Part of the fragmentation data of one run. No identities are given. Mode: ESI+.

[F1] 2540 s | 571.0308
Product m/z	I(rel)
458.970	100
341.869	27
450.356	21
251.742	19
526.998	17
221.245	16
357.395	13
313.328	13
295.865	13
386.022	12
133.139	11
319.788	11
273.787	11
177.165	10
549.090	10
363.784	10
265.251	8
451.153	7

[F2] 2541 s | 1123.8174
Product m/z	I(rel)
1079.827	100
357.272	91
859.999	78
899.616	73
309.309	72
397.322	68
1036.975	61
529.451	59
573.314	59
485.510	50
313.388	47
1035.801	43
753.481	36
617.306	35
749.492	34
265.307	33
353.313	32
358.053	31

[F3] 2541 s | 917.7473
Product m/z	I(rel)
899.683	100
621.318	49
900.621	25
249.052	17
897.576	16
898.915	14
622.410	10
603.412	7
881.662	7
885.660	5
883.744	4
867.533	3
373.340	3
669.548	3
882.663	3
231.065	3
589.404	2
641.471	2

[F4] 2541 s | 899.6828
Product m/z	I(rel)
621.442	100
881.636	97
867.557	45
603.379	42
249.061	34
882.720	21
880.993	14
589.426	13
622.473	12
585.394	10
879.532	10
604.295	7
620.783	6
868.711	5
571.396	5
619.482	4
231.119	3
865.665	3

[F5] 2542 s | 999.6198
Product m/z	I(rel)
981.781	100
979.608	96
980.899	63
621.490	27
963.834	22
961.762	17
962.910	15
622.528	9
721.507	6
982.786	5
655.432	4
657.483	4
639.504	4
733.791	4
731.851	4
603.446	4
363.135	3
997.815	3

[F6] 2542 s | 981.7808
Product m/z	I(rel)
963.778	100
961.703	74
962.771	44
621.474	32
733.860	28
949.828	26
731.832	26
603.393	21
639.456	20
703.510	20
947.697	19
637.319	16
945.817	14
732.993	12
359.413	11
249.153	11
363.169	11
943.716	10

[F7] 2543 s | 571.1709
Product m/z	I(rel)
458.824	100
450.400	47
341.956	43
319.852	27
221.193	26
527.111	25
273.722	24
363.682	22
548.928	22
265.301	17
357.364	16
313.307	16
385.980	16
133.123	15
364.363	11
309.163	9
243.217	7
547.413	6

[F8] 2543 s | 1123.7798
Product m/z	I(rel)
441.474	100
1079.800	94
485.332	78
900.137	76
265.129	71
841.538	70
353.321	69
749.571	67
573.390	66
947.653	62
754.474	62
771.666	59
1036.976	52
397.446	50
309.213	50
903.506	49
683.712	48
577.859	47

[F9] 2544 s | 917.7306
Product m/z	I(rel)
899.751	100
621.365	55
899.096	31
900.679	23
897.587	20
249.138	19
622.454	8
603.540	8
881.709	8
885.641	6
669.567	5
882.724	4
373.358	4
867.612	4
883.621	3
231.080	2
641.411	2
886.639	2

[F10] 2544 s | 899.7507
Product m/z	I(rel)
621.491	100
881.695	88
603.433	48
867.718	41
249.143	31
882.654	18
879.605	10
880.831	10
585.494	9
622.554	9
589.592	7
604.522	6
868.762	4
619.424	4
295.311	3
865.647	3
571.451	3
231.181	2

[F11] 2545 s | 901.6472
Product m/z	I(rel)
883.651	100
869.616	43
884.677	37
249.040	22
870.685	17
881.663	7
733.680	3
867.646	3
621.440	2
231.115	2
603.539	2

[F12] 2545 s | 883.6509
Product m/z	I(rel)
249.086	100
529.336	83
585.347	77
337.386	37
603.418	35
586.374	15
231.101	14
530.424	12
217.080	9
319.297	8
571.451	7
881.773	7
604.424	7
599.719	6
435.441	6
449.455	5
357.411	5
605.374	3

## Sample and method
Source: Halalkaliarchaeum desulfuricum
Mass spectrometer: LTQ XL
Study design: Intact polar lipids of halo(alkali)philic archaea from hypersaline lakes were profiled, one run per strain. The design is a survey of lipid composition across species, with no experimental treatment.
Run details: material: archaeal biomass lipid extract; setting: hypersaline lake isolate
Data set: Lipidome of archaea From Hypersaline Lakes2
